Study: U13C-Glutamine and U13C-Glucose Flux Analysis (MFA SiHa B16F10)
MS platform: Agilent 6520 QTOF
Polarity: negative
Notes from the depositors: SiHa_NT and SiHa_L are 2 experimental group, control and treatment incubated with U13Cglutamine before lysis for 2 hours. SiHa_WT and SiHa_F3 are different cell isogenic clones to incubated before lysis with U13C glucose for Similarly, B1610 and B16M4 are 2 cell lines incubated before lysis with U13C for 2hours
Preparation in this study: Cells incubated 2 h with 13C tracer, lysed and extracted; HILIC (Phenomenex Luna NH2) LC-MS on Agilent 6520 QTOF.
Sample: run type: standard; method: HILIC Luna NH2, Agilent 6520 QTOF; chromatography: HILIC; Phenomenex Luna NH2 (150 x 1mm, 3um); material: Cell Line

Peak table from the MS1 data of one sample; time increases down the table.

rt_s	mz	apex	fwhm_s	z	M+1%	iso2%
999	947.131	9.7e2	10	-	-	-
1000	1074.185	1.3e3	17	1	50	-
1000	976.139	1.1e3	16	-	-	-
1000	231.015	1.0e3	6	-	-	-
1000	118.945	9.8e2	16	-	-	-
1001	408.984	1.6e3	15	-	-	-
1001	78.961	1.5e3	26	-	-	-
1001	330.893	1.2e3	7	-	-	-
1002	946.128	1.8e3	16	-	-	-
1002	387.989	1.6e3	13	-	-	-
1002	444.989	1.5e3	8	-	-	-
1002	334.863	1.4e3	14	-	-	-
1003	261.129	1.3e3	16	-	-	-
1003	446.960	9.8e2	8	-	-	-
1004	378.972	2.3e3	14	-	-	-
1004	160.965	1.7e3	24	-	-	-
1004	601.053	1.4e3	13	-	-	-
1004	178.986	1.2e3	25	-	-	-
1004	223.045	1.1e3	12	-	-	-
1004	330.897	1.1e3	8	-	-	-
1004	369.006	1.0e3	13	-	-	-
1005	274.894	2.0e3	19	-	-	-
1005	168.992	1.4e3	25	-	-	-
1005	141.018	1.1e3	16	-	-	-
1006	374.997	2.2e3	25	-	-	-
1006	363.003	1.4e3	7	-	-	-
1006	334.868	1.3e3	8	-	-	-
1006	190.974	9.8e2	21	-	-	-
1007	160.962	2.2e3	20	-	-	-
1007	330.994	2.0e3	16	-	-	-
1007	291.096	1.4e3	15	-	-	-
1007	338.995	1.2e3	17	-	-	-
1007	410.965	1.0e3	9	-	-	-
1007	470.908	9.9e2	7	-	-	-
1008	348.912	2.1e3	8	-	-	-
1008	197.961	1.1e3	11	-	-	-
1008	254.957	1.0e3	10	-	-	-
1009	365.929	1.7e3	10	-	-	-
1009	406.978	1.2e3	14	-	-	-
1010	365.933	1.8e3	11	-	-	-
1010	161.008	1.2e3	14	-	-	-
1011	312.989	1.7e3	6	-	-	-
1011	606.085	1.6e3	13	-	-	-
1012	433.285	1.0e3	6	-	-	-
1014	452.974	2.5e3	21	1	27	-
1014	308.856	2.3e3	10	-	-	-
1014	368.030	1.6e3	10	-	-	-
1014	265.010	1.3e3	10	-	-	-
1015	311.858	2.4e3	8	-	-	-
1015	330.990	1.9e3	13	-	-	-
1015	427.944	1.7e3	12	-	-	-
1015	462.952	1.4e3	23	-	-	-
1015	233.925	1.3e3	15	-	-	-
1015	318.151	1.2e3	24	-	-	-
1015	542.070	1.2e3	15	-	-	-
1015	257.925	1.1e3	7	-	-	-
1015	439.957	1.1e3	21	-	-	-
1016	425.941	1.8e3	12	-	-	-
1016	492.960	1.6e3	12	-	-	-
1016	293.891	1.6e3	11	-	-	-
1016	442.958	1.1e3	13	-	-	-
1017	165.022	2.3e3	16	-	-	-
1017	426.940	2.2e3	11	-	-	-
1017	415.978	1.6e3	15	-	-	-
1017	222.860	1.4e3	8	-	-	-
1017	438.964	1.3e3	10	-	-	-
1017	261.130	1.2e3	20	-	-	-
1017	468.810	1.1e3	6	-	-	-
1018	607.384	1.4e3	33	1	37	-
1018	424.943	1.3e3	11	-	-	-
1018	519.333	1.2e3	12	-	-	-
1018	386.033	1.2e3	9	-	-	-
1018	196.912	1.1e3	13	-	-	-
1018	235.991	1.0e3	18	-	-	-
1019	248.975	2.4e3	115	-	-	-
1019	208.073	2.3e3	136	-	-	-
1019	434.864	1.8e3	15	-	-	-
1019	430.942	1.5e3	18	-	-	-
1019	414.883	1.4e3	8	-	-	-
1019	398.867	1.3e3	8	-	-	-
1019	220.865	1.1e3	12	-	-	-
1019	173.078	1.1e3	30	-	-	-
1019	522.959	1.1e3	16	-	-	-
1020	356.885	2.5e3	17	-	-	-
1020	434.859	2.1e3	12	-	-	-
1020	432.859	1.9e3	14	-	-	-
1020	354.881	1.7e3	10	-	-	-
1020	158.897	1.7e3	20	-	-	-
1020	431.860	1.4e3	19	-	-	-
1021	354.885	2.1e3	12	-	-	-
1021	353.883	1.5e3	17	-	-	-
1021	377.189	1.0e3	19	-	-	-
1021	352.960	9.9e2	16	-	-	-
1022	350.957	1.3e3	8	-	-	-
1022	452.796	1.0e3	15	-	-	-
1023	358.884	2.0e3	26	-	-	-
1023	161.896	1.9e3	22	-	-	-
1023	502.010	1.6e3	20	-	-	-
1023	436.859	1.3e3	13	-	-	-
1023	355.886	1.2e3	12	-	-	-
1023	219.862	1.0e3	21	-	-	-
1023	241.872	9.9e2	14	-	-	-
1024	354.956	1.8e3	22	-	-	-
1024	372.828	1.4e3	16	-	-	-
1024	433.863	1.3e3	18	-	-	-
1024	433.286	1.1e3	9	-	-	-
1024	254.966	1.0e3	11	-	-	-
1025	164.898	2.0e3	17	-	-	-
1025	376.819	1.7e3	16	-	-	-
1026	453.796	1.5e3	16	-	-	-
1026	450.796	1.1e3	12	-	-	-
1026	377.820	1.1e3	16	-	-	-
1026	436.785	1.0e3	18	-	-	-
1027	208.939	2.4e3	11	-	-	-
1027	192.074	2.1e3	23	-	-	-
1027	257.927	1.6e3	24	-	-	-
1027	196.907	1.3e3	10	-	-	-
1027	334.146	1.2e3	61	-	-	-
1027	300.841	1.2e3	20	-	-	-
1027	449.285	1.2e3	31	-	-	-
1027	448.267	1.2e3	57	-	-	-
1027	435.787	9.6e2	9	-	-	-
1028	432.266	2.3e3	121	-	-	-
1028	177.042	2.2e3	66	-	-	-
1028	356.976	2.0e3	12	-	-	-
1028	438.783	1.6e3	18	-	-	-
1028	458.809	1.3e3	10	-	-	-
1028	370.979	1.2e3	8	-	-	-
1028	134.976	1.1e3	46	-	-	-
1029	414.974	1.9e3	6	-	-	-
1029	378.818	1.8e3	17	-	-	-
1029	361.194	1.6e3	38	-	-	-
1029	375.819	1.4e3	14	-	-	-
1029	463.275	1.3e3	38	-	-	-
1029	573.296	1.2e3	26	-	-	-
1029	380.818	1.1e3	15	-	-	-
1029	277.122	1.0e3	18	-	-	-
1030	253.023	2.2e3	33	-	-	-
1030	380.906	1.8e3	36	-	-	-
1030	318.151	1.5e3	93	-	-	-
1030	418.248	1.2e3	10	-	-	-
1030	353.956	1.2e3	20	-	-	-
1030	476.297	1.0e3	20	-	-	-
1030	377.186	1.0e3	5	-	-	-
1031	336.994	2.5e3	10	-	-	-
1031	233.051	1.8e3	41	-	-	-
1031	196.997	1.5e3	36	-	-	-
1031	176.897	1.4e3	26	-	-	-
1031	438.968	1.4e3	20	-	-	-
1031	210.932	1.3e3	27	-	-	-
1031	176.983	1.3e3	47	-	-	-
1031	459.305	1.3e3	36	-	-	-
1031	405.158	9.7e2	10	-	-	-
1031	587.309	9.5e2	16	-	-	-
1032	274.887	2.0e3	11	-	-	-
1032	176.931	1.5e3	34	-	-	-
1032	291.103	1.1e3	8	-	-	-
1032	477.288	1.0e3	33	-	-	-
1033	214.919	1.2e3	18	-	-	-
1034	352.867	1.9e3	11	1	39	-
1034	286.914	1.9e3	38	-	-	-
1034	489.295	1.2e3	28	-	-	-
1034	519.329	1.1e3	18	-	-	-
1035	259.921	1.4e3	31	-	-	-
1035	254.914	1.4e3	8	-	-	-
1036	559.279	1.4e3	23	1	40	-
1036	545.270	1.0e3	18	-	-	-
1037	312.987	1.8e3	42	-	-	-
1037	196.917	1.5e3	6	-	-	-
1037	414.979	1.5e3	7	-	-	-
1037	531.250	1.2e3	10	-	-	-
1037	462.953	1.2e3	6	-	-	-
1037	367.013	1.1e3	8	-	-	-
1038	420.233	1.0e3	48	-	-	-
1039	334.877	1.4e3	10	-	-	-
1039	432.835	1.1e3	10	-	-	-
1039	356.893	1.1e3	6	-	-	-
1039	391.867	1.1e3	26	-	-	-
1040	345.007	1.1e3	10	-	-	-
1041	256.896	1.1e3	16	-	-	-
1041	418.242	1.0e3	8	-	-	-
1042	444.962	2.5e3	60	-	-	-
1042	253.925	1.4e3	20	-	-	-
1042	255.236	1.4e3	39	-	-	-
1042	141.018	1.1e3	48	-	-	-
1042	468.844	1.1e3	16	-	-	-
1042	394.843	1.1e3	12	-	-	-
1042	247.055	1.1e3	18	-	-	-
1043	489.289	1.3e3	14	-	-	-
1043	295.885	1.3e3	28	-	-	-
1043	340.983	1.3e3	26	-	-	-
1043	214.925	1.2e3	17	-	-	-
1043	477.292	1.0e3	15	-	-	-
1044	236.913	2.2e3	24	-	-	-
1044	343.076	1.5e3	19	-	-	-
1044	255.014	1.2e3	10	-	-	-
1044	311.901	1.1e3	19	-	-	-
1044	348.917	1.1e3	33	-	-	-
1044	170.007	1.1e3	54	-	-	-
1045	314.891	2.5e3	24	-	-	-
